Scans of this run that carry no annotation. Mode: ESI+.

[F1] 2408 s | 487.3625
151.1418 16
195.0028 15
242.9820 16
267.0280 16
275.1042 15
280.9160 17
295.2072 16
356.2067 16
402.2731 16
427.2560 16
485.1130 30
485.3253 21
485.3612 27
487.3603 100

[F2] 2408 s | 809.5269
132.9920 22
184.0708 33
198.9797 19
396.3408 20
435.2378 21
437.1897 23
444.3365 21
455.3010 28
509.3155 21
727.5357 20
779.6295 20
783.5597 22
806.5848 20
809.5214 100

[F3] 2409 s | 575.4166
127.0876 16
299.1989 20
302.2624 14
365.2548 14
374.2125 19
451.2787 15
474.4764 14
507.5439 16
509.2879 15
532.2745 17
565.8973 14
573.3881 17
573.4605 18
575.4106 100

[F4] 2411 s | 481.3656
129.9883 15
132.9921 15
148.1428 13
155.0587 14
239.0618 13
254.8428 13
308.2933 13
334.7949 13
479.2218 15
479.2682 16
479.3059 31
479.3423 31
479.3990 22
481.3642 100

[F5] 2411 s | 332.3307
97.0973 84
163.1289 75
163.1619 96
200.1399 65
205.9596 100
221.2224 80
240.2628 96
241.2805 98
262.1669 65
265.1405 92
281.2495 100
287.2233 69
289.1643 94
329.3813 100

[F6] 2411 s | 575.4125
146.1192 21
147.1257 17
231.0837 17
301.2000 29
407.2940 18
485.3586 20
509.1742 21
535.3582 22
573.3959 27
573.4140 19
573.4291 20
573.4380 18
573.4465 21
575.4059 100

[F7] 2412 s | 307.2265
119.0898 11
137.0895 16
143.9163 11
151.8222 13
207.1941 14
212.2390 12
225.1524 11
277.2157 11
282.9995 13
304.2984 19
305.1637 18
305.2419 12
305.3041 47
307.2266 100

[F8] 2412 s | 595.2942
147.0412 15
253.1505 21
432.3018 16
433.2449 15
445.2861 16
525.3438 22
535.2688 41
536.2670 18
548.2539 16
581.2651 26
593.2808 16
593.3867 22
593.4646 21
595.2921 100

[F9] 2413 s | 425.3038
137.0980 46
137.1399 46
155.0834 48
162.0639 48
175.7946 47
175.9871 53
228.0408 51
255.2174 54
257.2035 51
405.7824 49
422.3424 48
423.1441 55
423.3892 59
425.3059 100

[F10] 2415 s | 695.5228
297.8513 15
330.8885 14
335.2440 17
379.1501 14
384.9332 15
691.4556 24
691.4680 21
691.5516 24
692.1320 15
692.4612 18
692.5588 19
693.4780 37
693.5118 51
695.5184 100

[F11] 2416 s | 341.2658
135.1195 18
180.9039 15
183.1144 21
207.1430 27
233.2200 16
265.0374 16
266.2430 9
302.0838 9
322.3181 20
325.2019 24
339.2379 21
339.2672 17
339.3537 13
341.2673 100

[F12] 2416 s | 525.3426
142.0276 41
179.1725 29
252.1807 25
267.1490 29
281.1334 29
286.0221 25
299.3391 26
477.1805 25
511.2842 26
522.6002 47
523.3117 29
523.3615 26
523.5778 35
525.3427 100

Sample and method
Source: Mus musculus
Mass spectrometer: maXis
Study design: Mass spectrometry of mouse samples from a maternal immune stimulation model of autism. Samples cover feces, intestine, cecum, brain and serum, plus plant feed and control runs.
Material: feces
Dataset: Autism MIA mouse model 20140808
Keywords: proteomics
